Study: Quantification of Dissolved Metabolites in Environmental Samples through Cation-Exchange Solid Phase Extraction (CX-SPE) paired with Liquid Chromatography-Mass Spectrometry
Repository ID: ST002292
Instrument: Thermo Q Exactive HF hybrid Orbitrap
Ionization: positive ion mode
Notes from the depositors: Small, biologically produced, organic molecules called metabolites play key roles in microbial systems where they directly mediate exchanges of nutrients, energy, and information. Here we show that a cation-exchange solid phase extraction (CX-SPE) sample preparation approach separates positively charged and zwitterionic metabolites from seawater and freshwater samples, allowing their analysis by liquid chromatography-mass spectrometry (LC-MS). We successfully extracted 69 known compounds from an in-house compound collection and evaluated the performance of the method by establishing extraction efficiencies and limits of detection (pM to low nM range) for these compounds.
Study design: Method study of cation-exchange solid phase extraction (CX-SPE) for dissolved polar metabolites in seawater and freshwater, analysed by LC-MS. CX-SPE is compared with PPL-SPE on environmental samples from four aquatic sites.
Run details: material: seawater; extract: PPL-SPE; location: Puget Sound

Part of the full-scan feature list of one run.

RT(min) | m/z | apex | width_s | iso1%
1.67 | 173.081 | 1.2e5 | 9 | -
1.67 | 95.050 | 1.2e5 | 13 | -
1.67 | 219.123 | 9.6e4 | 9 | -
1.67 | 264.180 | 7.4e4 | 7 | -
1.67 | 131.086 | 5.7e4 | 10 | -
1.67 | 126.091 | 4.9e4 | 17 | -
1.68 | 147.117 | 1.1e5 | 14 | -
1.70 | 216.123 | 1.2e5 | 11 | -
1.70 | 150.128 | 1.0e5 | 10 | -
1.72 | 346.222 | 1.2e5 | 24 | -
1.72 | 255.123 | 1.2e5 | 16 | -
1.72 | 199.097 | 1.2e5 | 15 | -
1.72 | 356.206 | 1.2e5 | 26 | -
1.72 | 286.165 | 1.2e5 | 21 | -
1.72 | 298.186 | 9.8e4 | 11 | -
1.72 | 303.191 | 9.4e4 | 8 | -
1.72 | 257.138 | 8.9e4 | 18 | -
1.72 | 144.138 | 8.9e4 | 14 | -
1.72 | 149.060 | 8.6e4 | 13 | -
1.72 | 191.106 | 8.6e4 | 21 | -
1.72 | 366.190 | 8.3e4 | 30 | -
1.72 | 339.191 | 7.9e4 | 18 | -
1.72 | 324.180 | 7.7e4 | 26 | -
1.72 | 121.065 | 7.5e4 | 16 | -
1.72 | 127.075 | 7.5e4 | 22 | -
1.72 | 384.238 | 7.4e4 | 30 | -
1.72 | 446.296 | 7.2e4 | 11 | -
1.72 | 402.269 | 7.0e4 | 12 | -
1.72 | 342.211 | 6.9e4 | 8 | -
1.72 | 424.232 | 6.6e4 | 33 | -
1.72 | 323.185 | 6.6e4 | 23 | -
1.72 | 376.196 | 6.5e4 | 24 | -
1.72 | 412.232 | 6.3e4 | 35 | -
1.72 | 282.170 | 6.1e4 | 20 | -
1.72 | 363.180 | 6.0e4 | 15 | -
1.72 | 311.149 | 5.7e4 | 50 | -
1.72 | 233.117 | 5.6e4 | 14 | -
1.72 | 67.042 | 5.4e4 | 33 | -
1.72 | 297.170 | 5.2e4 | 22 | -
1.72 | 249.112 | 4.9e4 | 12 | -
1.72 | 250.144 | 4.8e4 | 13 | -
1.72 | 393.202 | 4.8e4 | 7 | -
1.72 | 167.070 | 4.7e4 | 23 | -
1.72 | 245.138 | 4.5e4 | 6 | -
1.73 | 209.154 | 1.1e5 | 25 | -
1.73 | 340.175 | 1.1e5 | 24 | -
1.73 | 358.243 | 1.0e5 | 11 | -
1.73 | 202.107 | 9.9e4 | 10 | -
1.73 | 251.128 | 9.4e4 | 23 | -
1.73 | 265.155 | 9.3e4 | 9 | -
1.73 | 298.165 | 8.8e4 | 28 | -
1.73 | 220.133 | 8.5e4 | 22 | -
1.73 | 187.133 | 8.2e4 | 11 | -
1.73 | 336.180 | 8.1e4 | 51 | -
1.73 | 390.212 | 7.1e4 | 19 | -
1.73 | 373.233 | 7.1e4 | 15 | -
1.73 | 608.385 | 6.8e4 | 14 | -
1.73 | 227.164 | 6.4e4 | 17 | -
1.73 | 295.116 | 6.2e4 | 11 | -
1.73 | 208.190 | 6.2e4 | 4 | -
1.73 | 192.102 | 6.1e4 | 6 | -
1.73 | 279.122 | 5.7e4 | 29 | -
1.73 | 204.160 | 5.3e4 | 5 | -
1.75 | 273.180 | 1.2e5 | 11 | -
1.75 | 368.206 | 1.1e5 | 28 | -
1.75 | 346.186 | 9.8e4 | 24 | -
1.75 | 283.154 | 9.7e4 | 24 | -
1.75 | 232.190 | 8.1e4 | 8 | -
1.75 | 340.212 | 7.0e4 | 26 | -
1.75 | 410.181 | 5.8e4 | 27 | -
1.75 | 180.138 | 5.6e4 | 14 | -
1.75 | 285.133 | 5.4e4 | 21 | -
1.75 | 309.133 | 4.8e4 | 27 | -
1.75 | 416.228 | 4.6e4 | 28 | -
1.75 | 423.248 | 4.6e4 | 10 | -
1.75 | 187.097 | 4.3e4 | 12 | -
1.76 | 354.191 | 1.2e5 | 30 | -
1.76 | 164.107 | 1.2e5 | 11 | -
1.76 | 382.186 | 9.9e4 | 36 | -
1.76 | 396.201 | 9.6e4 | 31 | -
1.76 | 312.180 | 9.3e4 | 23 | -
1.76 | 161.096 | 7.8e4 | 25 | -
1.76 | 293.138 | 7.1e4 | 24 | -
1.76 | 287.149 | 6.9e4 | 8 | -
1.76 | 131.107 | 6.8e4 | 6 | -
1.76 | 306.191 | 6.4e4 | 9 | -
1.76 | 384.221 | 6.0e4 | 118 | -
1.76 | 310.165 | 5.9e4 | 24 | -
1.76 | 394.221 | 5.6e4 | 25 | -
1.76 | 349.164 | 5.4e4 | 36 | -
1.76 | 354.154 | 5.4e4 | 29 | -
1.76 | 362.181 | 5.3e4 | 14 | -
1.76 | 193.086 | 5.2e4 | 13 | -
1.76 | 578.338 | 5.1e4 | 6 | -
1.76 | 274.128 | 5.0e4 | 8 | -
1.76 | 99.081 | 4.8e4 | 4 | -
1.76 | 365.195 | 4.3e4 | 6 | -
1.78 | 246.133 | 1.2e5 | 21 | -
1.78 | 253.164 | 1.2e5 | 8 | -
1.78 | 376.233 | 1.2e5 | 11 | -
1.78 | 304.212 | 1.0e5 | 25 | -
1.78 | 362.217 | 9.2e4 | 19 | -
1.78 | 243.122 | 9.1e4 | 21 | -
1.78 | 317.170 | 9.0e4 | 19 | -
1.78 | 410.216 | 8.9e4 | 33 | -
1.78 | 248.149 | 8.5e4 | 14 | -
1.78 | 343.185 | 7.8e4 | 16 | -
1.78 | 370.222 | 7.7e4 | 32 | -
1.78 | 267.122 | 7.4e4 | 24 | -
1.78 | 248.113 | 7.1e4 | 6 | -
1.78 | 237.169 | 6.3e4 | 6 | -
1.78 | 381.202 | 6.2e4 | 31 | -
1.78 | 438.211 | 5.7e4 | 25 | -
1.78 | 270.170 | 5.7e4 | 26 | -
1.78 | 367.186 | 5.5e4 | 24 | -
1.78 | 425.227 | 5.4e4 | 10 | -
1.78 | 408.201 | 5.2e4 | 26 | -
1.78 | 335.185 | 4.9e4 | 6 | -
1.78 | 360.165 | 4.6e4 | 9 | -
1.78 | 270.134 | 4.3e4 | 8 | -
1.80 | 365.207 | 1.1e5 | 128 | -
1.80 | 534.312 | 1.0e5 | 10 | -
1.80 | 179.064 | 9.5e4 | 9 | -
1.80 | 173.117 | 8.8e4 | 9 | -
1.80 | 359.217 | 8.7e4 | 26 | -
1.80 | 352.175 | 7.8e4 | 28 | -
1.80 | 402.212 | 6.2e4 | 31 | -
1.80 | 409.233 | 6.0e4 | 25 | -
1.80 | 338.159 | 5.6e4 | 33 | -
1.80 | 66.034 | 5.5e4 | 26 | -
1.80 | 174.149 | 5.3e4 | 4 | -
1.80 | 242.139 | 4.9e4 | 22 | -
1.80 | 223.977 | 4.8e4 | 28 | -
1.80 | 190.143 | 4.7e4 | 6 | -
1.80 | 254.222 | 4.6e4 | 6 | -
1.80 | 251.991 | 4.6e4 | 27 | -
1.80 | 403.243 | 4.5e4 | 6 | -
1.81 | 320.207 | 9.2e4 | 20 | -
1.81 | 265.164 | 8.9e4 | 6 | -
1.81 | 209.138 | 7.7e4 | 6 | -
1.81 | 166.122 | 7.0e4 | 17 | -
1.81 | 337.164 | 6.5e4 | 37 | -
1.81 | 335.148 | 6.1e4 | 23 | -
1.81 | 428.228 | 5.0e4 | 39 | -
1.81 | 363.180 | 4.5e4 | 7 | -
1.83 | 506.161 | 1.2e5 | 10 | -
1.83 | 212.164 | 1.1e5 | 8 | -
1.83 | 136.076 | 1.0e5 | 10 | -
1.83 | 208.133 | 9.8e4 | 17 | -
1.83 | 213.094 | 9.7e4 | 46 | -
1.83 | 197.173 | 9.4e4 | 10 | -
1.83 | 99.092 | 6.7e4 | 20 | -
1.83 | 134.096 | 5.9e4 | 10 | -
1.83 | 411.212 | 5.6e4 | 49 | -
1.83 | 253.107 | 5.2e4 | 24 | -
1.83 | 325.176 | 5.0e4 | 20 | -
1.83 | 423.211 | 4.9e4 | 6 | -
1.83 | 148.112 | 4.8e4 | 9 | -
1.83 | 292.014 | 4.6e4 | 25 | -
1.84 | 116.107 | 1.2e5 | 10 | -
1.84 | 117.091 | 1.2e5 | 10 | -
1.84 | 238.201 | 9.3e4 | 7 | -
1.84 | 302.207 | 8.6e4 | 19 | -
1.84 | 371.228 | 8.3e4 | 11 | -
1.84 | 268.176 | 6.9e4 | 6 | -
1.84 | 106.087 | 5.6e4 | 33 | -
1.84 | 204.102 | 4.9e4 | 7 | -
1.86 | 210.170 | 8.3e4 | 6 | -
1.86 | 152.128 | 7.5e4 | 5 | -
1.86 | 196.133 | 5.9e4 | 22 | -
1.86 | 230.175 | 5.5e4 | 5 | -
1.86 | 385.196 | 5.0e4 | 13 | -
1.86 | 223.154 | 4.9e4 | 5 | -
1.86 | 234.112 | 4.9e4 | 9 | -
1.87 | 207.101 | 8.2e4 | 23 | -
1.87 | 122.071 | 5.0e4 | 28 | -
1.89 | 134.090 | 7.1e4 | 10 | -
1.89 | 422.216 | 5.9e4 | 14 | -
1.89 | 229.107 | 5.8e4 | 24 | -
1.90 | 193.133 | 9.5e4 | 40 | -
1.90 | 87.092 | 5.5e4 | 26 | -
1.90 | 155.070 | 3.9e4 | 15 | -
1.90 | 122.060 | 3.8e4 | 20 | -
1.93 | 334.186 | 1.1e5 | 24 | -
1.93 | 154.122 | 7.6e4 | 17 | -
1.93 | 167.118 | 4.1e4 | 19 | -
1.95 | 259.165 | 1.1e5 | 16 | -
1.95 | 154.050 | 9.4e4 | 7 | -
1.95 | 123.092 | 7.5e4 | 26 | -
1.95 | 244.118 | 3.6e4 | 9 | -
1.97 | 152.107 | 1.2e5 | 20 | -
1.97 | 125.060 | 1.1e5 | 10 | -
1.97 | 328.233 | 1.1e5 | 7 | -
1.97 | 429.279 | 4.9e4 | 7 | -
1.98 | 178.122 | 1.2e5 | 255 | -
1.98 | 126.091 | 1.1e5 | 30 | -
1.98 | 143.107 | 8.8e4 | 8 | -
1.98 | 217.154 | 7.4e4 | 10 | -
1.98 | 341.103 | 5.3e4 | 27 | -
1.98 | 347.181 | 5.3e4 | 14 | -
1.98 | 248.185 | 4.5e4 | 10 | -
1.98 | 364.196 | 4.1e4 | 4 | -
1.98 | 474.268 | 3.3e4 | 10 | -
2.00 | 151.091 | 5.8e4 | 5 | -
2.00 | 128.071 | 3.9e4 | 10 | -
2.00 | 246.243 | 3.9e4 | 8 | -
2.00 | 168.138 | 3.6e4 | 7 | -
2.01 | 222.149 | 7.4e4 | 39 | -
2.01 | 117.114 | 5.9e4 | 29 | -
2.01 | 88.051 | 3.8e4 | 20 | -
2.01 | 115.123 | 3.7e4 | 16 | -
2.01 | 176.107 | 3.2e4 | 9 | -
2.03 | 198.149 | 1.0e5 | 8 | -
2.03 | 153.102 | 7.2e4 | 26 | -
2.03 | 216.159 | 4.9e4 | 5 | -
2.03 | 359.228 | 4.8e4 | 9 | -
2.03 | 65.027 | 4.2e4 | 12 | -
2.03 | 174.091 | 4.0e4 | 9 | -
2.05 | 296.170 | 9.8e4 | 11 | -
2.05 | 262.128 | 9.4e4 | 12 | -
2.05 | 287.160 | 9.2e4 | 8 | -
2.05 | 141.091 | 9.2e4 | 34 | -
2.05 | 234.096 | 8.0e4 | 5 | -
2.05 | 162.009 | 5.0e4 | 24 | -
2.05 | 343.295 | 4.9e4 | 23 | -
2.05 | 361.196 | 4.7e4 | 16 | -
2.05 | 113.091 | 4.2e4 | 17 | -
2.05 | 286.129 | 3.9e4 | 5 | -
2.05 | 149.082 | 3.8e4 | 13 | -
2.05 | 193.086 | 3.8e4 | 12 | -
2.05 | 64.016 | 3.6e4 | 14 | -
2.05 | 248.128 | 3.3e4 | 6 | -
2.06 | 195.113 | 9.6e4 | 12 | -
2.06 | 453.343 | 8.8e4 | 15 | -
2.06 | 211.097 | 8.0e4 | 35 | -
2.06 | 177.102 | 7.0e4 | 18 | -
2.06 | 227.091 | 4.8e4 | 7 | -
2.06 | 324.077 | 4.4e4 | 15 | -
2.06 | 405.201 | 4.3e4 | 17 | -
2.06 | 288.289 | 4.1e4 | 10 | -
2.06 | 144.077 | 3.0e4 | 8 | -
2.08 | 116.071 | 5.8e4 | 44 | -
2.10 | 148.087 | 4.4e4 | 19 | -
2.11 | 128.107 | 9.4e4 | 15 | -
2.11 | 144.048 | 8.3e4 | 6 | -
2.11 | 229.154 | 8.2e4 | 15 | -
2.13 | 134.071 | 1.2e5 | 8 | -
2.13 | 96.081 | 7.2e4 | 12 | -
2.13 | 179.118 | 6.9e4 | 27 | -
2.13 | 220.118 | 4.8e4 | 6 | -
2.13 | 181.133 | 4.2e4 | 11 | -
2.13 | 107.049 | 4.0e4 | 14 | -
2.14 | 217.106 | 7.9e4 | 12 | -
2.14 | 103.087 | 5.2e4 | 4 | -
2.14 | 107.071 | 4.5e4 | 6 | -
2.14 | 72.045 | 4.4e4 | 18 | -
2.16 | 353.936 | 7.7e4 | 31 | -
2.17 | 341.180 | 1.1e5 | 7 | -
2.17 | 295.165 | 1.0e5 | 18 | -
2.17 | 340.259 | 8.2e4 | 11 | -
2.17 | 269.034 | 8.0e4 | 31 | -
2.17 | 310.045 | 7.1e4 | 29 | -
2.17 | 413.987 | 5.6e4 | 21 | -
2.17 | 384.222 | 5.0e4 | 4 | -
2.17 | 460.269 | 4.6e4 | 10 | -
2.17 | 252.180 | 3.9e4 | 4 | -
2.19 | 274.201 | 1.1e5 | 6 | -
2.19 | 209.078 | 1.0e5 | 5 | -
2.19 | 245.138 | 1.0e5 | 5 | -
2.19 | 142.043 | 7.9e4 | 4 | -
2.19 | 137.071 | 7.6e4 | 16 | -
2.19 | 163.086 | 7.6e4 | 9 | -
2.19 | 133.076 | 7.5e4 | 4 | -
2.19 | 158.081 | 6.9e4 | 25 | -
2.19 | 162.091 | 5.4e4 | 24 | -
2.19 | 140.082 | 5.2e4 | 16 | -
2.19 | 91.051 | 5.2e4 | 23 | -
2.19 | 138.102 | 5.1e4 | 24 | -
2.19 | 405.053 | 5.0e4 | 20 | -
2.19 | 150.102 | 4.0e4 | 19 | -
2.19 | 247.144 | 3.7e4 | 11 | -
2.21 | 239.079 | 9.1e4 | 4 | -
2.21 | 185.081 | 8.9e4 | 8 | -
2.21 | 284.197 | 6.2e4 | 26 | -
2.22 | 158.117 | 9.7e4 | 9 | -
2.24 | 215.139 | 1.1e5 | 5 | -
2.24 | 273.144 | 1.1e5 | 8 | -
2.24 | 112.076 | 1.0e5 | 41 | -
2.24 | 184.133 | 1.0e5 | 10 | -
2.24 | 155.107 | 1.0e5 | 4 | -
2.24 | 344.170 | 1.0e5 | 11 | -
2.24 | 139.087 | 9.9e4 | 16 | -
2.24 | 304.187 | 9.8e4 | 5 | -
2.24 | 248.149 | 9.0e4 | 11 | -
2.24 | 258.134 | 9.0e4 | 8 | -
2.24 | 182.118 | 8.0e4 | 34 | -
2.24 | 167.070 | 8.0e4 | 9 | -
2.24 | 165.102 | 7.7e4 | 34 | -
2.24 | 185.128 | 7.7e4 | 14 | -
2.24 | 300.191 | 7.6e4 | 8 | -
2.24 | 290.196 | 7.5e4 | 8 | -
2.24 | 221.128 | 7.3e4 | 12 | -
2.24 | 280.175 | 7.1e4 | 5 | -
2.24 | 140.107 | 6.9e4 | 33 | -
2.24 | 316.139 | 6.8e4 | 10 | -
2.24 | 348.165 | 6.6e4 | 6 | -
2.24 | 335.160 | 6.2e4 | 10 | -
2.24 | 362.181 | 5.5e4 | 22 | -
2.24 | 298.176 | 5.0e4 | 30 | -
2.26 | 386.181 | 1.3e5 | 6 | -
2.26 | 240.123 | 1.2e5 | 9 | -
2.26 | 316.186 | 1.2e5 | 3 | -
2.26 | 154.086 | 1.2e5 | 19 | -
2.26 | 251.139 | 1.2e5 | 9 | -
2.26 | 255.133 | 1.2e5 | 6 | -
2.26 | 252.123 | 1.2e5 | 9 | -
2.26 | 305.149 | 1.2e5 | 5 | -
2.26 | 342.154 | 1.2e5 | 6 | -
2.26 | 221.092 | 1.2e5 | 5 | -
2.26 | 236.128 | 1.2e5 | 6 | -
2.26 | 193.097 | 1.2e5 | 6 | -
2.26 | 400.196 | 1.1e5 | 8 | -
2.26 | 216.123 | 1.1e5 | 6 | -
2.26 | 282.134 | 1.1e5 | 6 | -
2.26 | 226.107 | 1.1e5 | 9 | -
2.26 | 372.201 | 1.1e5 | 8 | -
2.26 | 190.050 | 1.1e5 | 6 | -
2.26 | 318.155 | 1.1e5 | 6 | -
2.26 | 307.128 | 1.1e5 | 6 | -
2.26 | 277.118 | 1.1e5 | 6 | -
2.26 | 358.187 | 1.1e5 | 9 | -
2.26 | 264.123 | 1.1e5 | 6 | -
2.26 | 388.197 | 1.1e5 | 6 | -
2.26 | 263.139 | 1.1e5 | 20 | -
2.26 | 268.118 | 1.1e5 | 6 | -
2.26 | 384.201 | 1.1e5 | 9 | -
2.26 | 213.111 | 1.1e5 | 4 | -
2.26 | 426.211 | 1.1e5 | 6 | -
2.26 | 197.092 | 1.0e5 | 6 | -
2.26 | 302.159 | 1.0e5 | 9 | -
2.26 | 224.128 | 1.0e5 | 9 | -
2.26 | 111.044 | 1.0e5 | 8 | -
2.26 | 380.171 | 1.0e5 | 10 | -
2.26 | 296.149 | 1.0e5 | 6 | -
2.26 | 398.217 | 1.0e5 | 9 | -
2.26 | 294.134 | 1.0e5 | 6 | -
2.26 | 297.144 | 1.0e5 | 9 | -
2.26 | 398.180 | 1.0e5 | 6 | -
2.26 | 412.196 | 1.0e5 | 9 | -
2.26 | 181.086 | 9.9e4 | 6 | -
2.26 | 164.070 | 9.9e4 | 6 | -
2.26 | 368.170 | 9.9e4 | 9 | -
2.26 | 265.154 | 9.8e4 | 9 | -
2.26 | 382.186 | 9.8e4 | 11 | -
2.26 | 325.139 | 9.7e4 | 9 | -
2.26 | 140.071 | 9.7e4 | 14 | -
2.26 | 288.144 | 9.6e4 | 13 | -
2.26 | 197.128 | 9.6e4 | 12 | -
2.26 | 326.159 | 9.5e4 | 9 | -
2.26 | 81.070 | 9.5e4 | 8 | -
2.26 | 247.108 | 9.5e4 | 4 | -
2.26 | 330.154 | 9.4e4 | 11 | -
2.26 | 195.076 | 9.3e4 | 6 | -
2.26 | 386.217 | 9.3e4 | 8 | -
2.26 | 337.139 | 9.3e4 | 5 | -
2.26 | 207.113 | 9.2e4 | 9 | -
2.26 | 202.107 | 9.2e4 | 9 | -
2.26 | 384.165 | 9.1e4 | 9 | -
2.26 | 414.212 | 9.1e4 | 13 | -
2.26 | 267.144 | 9.1e4 | 4 | -
2.26 | 312.144 | 9.1e4 | 9 | -
2.26 | 241.118 | 9.1e4 | 9 | -
2.26 | 300.144 | 8.9e4 | 9 | -
2.26 | 86.097 | 8.9e4 | 12 | -
2.26 | 209.128 | 8.8e4 | 27 | -
2.26 | 283.129 | 8.8e4 | 6 | -
2.26 | 178.086 | 8.8e4 | 16 | -
2.26 | 280.118 | 8.7e4 | 9 | -
2.26 | 360.165 | 8.7e4 | 9 | -
2.26 | 327.155 | 8.7e4 | 6 | -
2.26 | 250.144 | 8.6e4 | 7 | -
2.26 | 284.149 | 8.4e4 | 8 | -
2.26 | 319.128 | 8.4e4 | 5 | -
2.26 | 298.128 | 8.4e4 | 6 | -
2.26 | 372.166 | 8.4e4 | 9 | -
2.26 | 251.103 | 8.3e4 | 6 | -
2.26 | 323.124 | 8.3e4 | 5 | -
2.26 | 274.128 | 8.3e4 | 10 | -
2.26 | 205.097 | 8.3e4 | 9 | -
2.26 | 269.150 | 8.2e4 | 9 | -
2.26 | 323.160 | 8.2e4 | 6 | -
2.26 | 268.154 | 8.2e4 | 8 | -
2.26 | 170.081 | 8.2e4 | 6 | -
2.26 | 254.138 | 8.2e4 | 10 | -
2.26 | 306.191 | 8.2e4 | 5 | -
2.26 | 144.102 | 8.0e4 | 10 | -
2.26 | 241.107 | 8.0e4 | 8 | -
2.26 | 310.128 | 7.9e4 | 8 | -
2.26 | 412.232 | 7.9e4 | 9 | -
2.26 | 340.139 | 7.8e4 | 6 | -
